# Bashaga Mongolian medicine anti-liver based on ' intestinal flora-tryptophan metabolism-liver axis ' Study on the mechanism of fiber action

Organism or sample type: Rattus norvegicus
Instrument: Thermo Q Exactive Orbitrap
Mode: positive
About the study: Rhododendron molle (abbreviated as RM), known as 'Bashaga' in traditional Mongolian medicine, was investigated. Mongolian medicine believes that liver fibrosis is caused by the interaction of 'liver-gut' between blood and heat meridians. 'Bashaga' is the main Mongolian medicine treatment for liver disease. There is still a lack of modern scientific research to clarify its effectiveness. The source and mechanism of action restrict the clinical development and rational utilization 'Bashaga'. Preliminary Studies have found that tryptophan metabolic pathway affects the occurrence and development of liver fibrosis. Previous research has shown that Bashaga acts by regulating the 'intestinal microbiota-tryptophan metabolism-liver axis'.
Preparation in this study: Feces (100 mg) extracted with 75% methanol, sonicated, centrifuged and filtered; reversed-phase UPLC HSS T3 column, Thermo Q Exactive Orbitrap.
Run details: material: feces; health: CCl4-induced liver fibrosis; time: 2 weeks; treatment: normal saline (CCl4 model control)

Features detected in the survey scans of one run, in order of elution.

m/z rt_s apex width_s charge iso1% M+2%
536.3725 516 2.7e5 9 - - -
200.2527 516 1.6e5 28 - - -
267.2684 518 1.3e6 11 1 23 -
338.2691 518 1.2e6 9 - - -
344.2797 518 1.2e6 13 - - -
121.0288 518 1.1e6 9 - - -
301.1409 518 8.4e5 9 - - -
353.1623 518 7.9e5 11 - - -
212.1435 518 7.6e5 11 - - -
285.2789 518 7.1e5 9 - - -
345.2041 518 6.9e5 41 2 42 -
249.2579 518 5.4e5 15 - - -
322.2590 518 3.7e5 9 - - -
309.2059 518 2.8e5 13 - - -
315.2321 518 2.7e5 9 - - -
326.1966 518 2.4e5 22 - - -
630.4788 518 2.0e5 11 - - -
326.2690 518 1.8e5 15 - - -
690.4035 518 1.7e5 85 - - -
165.9911 518 1.7e5 37 - - -
243.0026 518 1.6e5 35 - - -
205.1953 520 1.2e6 15 - - -
183.1382 520 4.0e5 9 - - -
432.3150 520 3.3e5 9 - - -
251.2371 520 3.1e5 13 - - -
586.4527 520 2.7e5 9 - - -
251.2007 520 2.3e5 17 - - -
385.3464 520 2.0e5 28 - - -
293.2475 520 1.7e5 22 - - -
138.9955 520 1.5e5 37 - - -
255.2320 520 1.5e5 9 - - -
409.3467 523 1.3e6 13 - - -
323.2734 523 9.4e5 6 - - -
249.1850 523 7.3e5 11 - - -
515.2784 523 5.8e5 9 - - -
263.2007 523 5.7e5 13 - - -
647.4495 523 5.5e5 13 - - -
203.1797 523 5.1e5 11 - - -
195.1383 523 4.9e5 9 - - -
261.1852 523 4.7e5 9 - - -
301.2737 523 4.3e5 6 - - -
487.3761 523 4.1e5 9 - - -
649.4650 523 4.1e5 9 - - -
223.1694 523 3.9e5 11 - - -
187.1484 523 3.5e5 13 - - -
679.4752 523 3.0e5 9 - - -
130.1544 523 3.0e5 52 - - -
503.3351 523 2.7e5 9 - - -
303.2319 523 2.3e5 17 - - -
459.3098 523 2.2e5 32 - - -
367.3363 523 2.1e5 15 - - -
151.1119 523 2.0e5 15 - - -
395.3674 523 1.7e5 19 - - -
181.1225 523 1.7e5 6 - - -
441.3371 525 1.8e6 11 1 31 -
285.2425 525 8.6e5 13 - - -
688.4838 525 6.7e5 9 - - -
476.3467 525 6.3e5 9 - - -
397.3104 525 5.2e5 15 - - -
645.4324 525 3.8e5 9 - - -
228.2324 525 3.6e5 11 - - -
383.3675 525 3.2e5 21 - - -
149.0963 525 2.5e5 21 - - -
473.3632 525 2.4e5 17 - - -
237.1851 525 2.3e5 9 - - -
447.2906 525 1.9e5 28 - - -
181.9884 525 1.8e5 41 - - -
487.3409 525 1.6e5 11 - - -
100.0145 525 1.6e5 41 - - -
307.2633 525 1.6e5 19 - - -
603.4251 525 1.5e5 9 - - -
429.3733 525 1.5e5 11 - - -
358.2951 525 1.4e5 35 - - -
483.3450 527 1.0e6 9 - - -
392.3162 527 9.9e5 7 - - -
524.3714 527 7.5e5 9 - - -
109.5221 527 7.4e5 121 - - -
496.3118 527 3.7e5 30 - - -
284.9111 527 3.6e5 35 - - -
661.4627 527 3.0e5 17 - - -
805.4839 527 2.6e5 58 - - -
453.2980 527 2.5e5 13 - - -
145.9808 527 1.9e5 13 - - -
403.2461 529 1.3e6 34 2 44 -
443.3161 529 9.7e5 9 - - -
644.4577 529 9.5e5 9 1 36 -
445.2589 529 9.4e5 7 - - -
504.3064 529 7.1e5 9 - - -
377.2692 529 5.0e5 15 - - -
130.1546 529 2.9e5 39 - - -
612.3224 529 1.5e5 30 - - -
467.2409 531 1.4e6 9 - - -
399.3262 531 1.2e6 9 - - -
335.2581 531 9.8e5 13 - - -
357.3002 531 8.5e5 19 - - -
441.2616 531 7.3e5 15 - - -
832.5261 531 3.9e5 11 - - -
327.2519 531 3.5e5 9 - - -
330.3003 531 2.7e5 17 - - -
223.2058 533 2.2e6 8 - - -
125.0964 533 2.0e6 8 - - -
541.3350 533 1.8e6 11 1 37 -
129.0913 533 1.8e6 13 - - -
199.2060 533 1.5e6 6 - - -
205.1953 533 1.5e6 11 - - -
437.2216 533 1.3e6 15 - - -
109.1017 533 1.2e6 11 - - -
115.0758 533 1.2e6 13 - - -
600.4319 533 1.2e6 8 - - -
411.3260 533 1.0e6 13 1 27 -
111.0809 533 9.8e5 11 - - -
123.1172 533 9.5e5 11 - - -
639.4863 533 8.2e5 8 - - -
293.2111 533 7.7e5 13 - - -
165.1641 533 7.6e5 15 - - -
107.0860 533 7.5e5 13 - - -
395.2231 533 7.5e5 15 - - -
380.2094 533 7.1e5 8 - - -
455.3142 533 7.1e5 19 - - -
650.4567 533 6.8e5 6 - - -
151.1484 533 6.2e5 11 - - -
137.1327 533 5.9e5 13 - - -
111.1173 533 5.5e5 13 - - -
679.4417 533 5.1e5 8 - - -
437.2456 533 5.1e5 15 - - -
291.2322 533 4.6e5 17 - - -
305.2689 533 4.6e5 8 - - -
325.2377 533 4.2e5 11 - - -
595.4216 533 4.2e5 8 - - -
347.2196 533 4.0e5 9 - - -
517.2909 533 3.4e5 22 - - -
107.9673 533 3.1e5 13 - - -
466.3057 535 2.2e6 8 - - -
121.1016 535 2.1e6 11 - - -
372.2900 535 1.5e6 8 1 24 -
495.3086 535 1.4e6 32 - - -
427.3217 535 1.0e6 11 - - -
405.3518 535 8.6e5 15 1 36 -
402.2125 535 7.6e5 8 - - -
498.1453 535 6.9e5 15 - - -
481.2932 535 5.5e5 11 - - -
349.2353 535 4.8e5 17 - - -
395.2758 535 4.5e5 11 - - -
307.2270 535 4.4e5 13 - - -
381.3152 535 3.4e5 13 - - -
471.3458 535 3.1e5 28 - - -
539.1721 535 3.0e5 11 - - -
586.4175 535 2.6e5 13 - - -
498.3241 535 2.4e5 17 - - -
499.3765 535 2.3e5 39 - - -
445.2776 535 2.3e5 28 - - -
364.2330 535 2.1e5 58 - - -
257.2265 535 1.9e5 19 - - -
349.2738 538 2.2e6 13 1 23 -
245.1902 538 2.0e6 8 - - -
556.4058 538 1.7e6 8 - - -
203.1797 538 1.6e6 11 - - -
189.1640 538 1.4e6 8 - - -
697.5225 538 1.4e6 6 - - -
313.2526 538 1.4e6 6 - - -
219.1745 538 1.3e6 11 1 18 -
414.3580 538 1.2e6 8 - - -
217.1953 538 1.1e6 11 - - -
331.2633 538 1.1e6 15 - - -
175.1483 538 1.0e6 11 - - -
573.4087 538 9.9e5 8 - - -
259.2060 538 9.6e5 11 - - -
327.2683 538 7.8e5 9 - - -
133.1014 538 7.4e5 8 - - -
443.3526 538 7.0e5 8 - - -
497.3608 538 6.9e5 13 - - -
397.3506 538 6.1e5 11 - - -
231.1745 538 6.0e5 8 - - -
647.4500 538 5.8e5 11 - - -
147.1170 538 5.7e5 13 - - -
193.1590 538 5.6e5 11 - - -
205.1590 538 5.6e5 15 - - -
161.1326 538 4.9e5 11 - - -
374.7269 538 4.8e5 65 - - -
531.3664 538 4.7e5 13 - - -
159.1171 538 4.6e5 11 - - -
145.1014 538 4.2e5 8 - - -
119.0860 538 4.2e5 8 - - -
187.1484 538 3.9e5 11 - - -
263.2005 538 3.6e5 11 - - -
629.4750 538 3.2e5 8 - - -
417.2439 538 2.7e5 37 2 60 -
629.4383 538 2.5e5 24 1 56 -
191.1434 538 2.1e5 11 - - -
491.3732 538 2.0e5 47 - - -
176.9530 538 1.9e5 15 - - -
235.2059 538 1.9e5 15 - - -
147.1210 538 1.7e5 56 - - -
357.2790 540 1.5e6 11 - - -
551.3955 540 1.1e6 9 - - -
468.3829 540 8.9e5 13 - - -
385.3104 540 8.7e5 7 - - -
375.2896 540 8.4e5 9 - - -
201.1640 540 8.4e5 11 - - -
215.1796 540 7.7e5 11 - - -
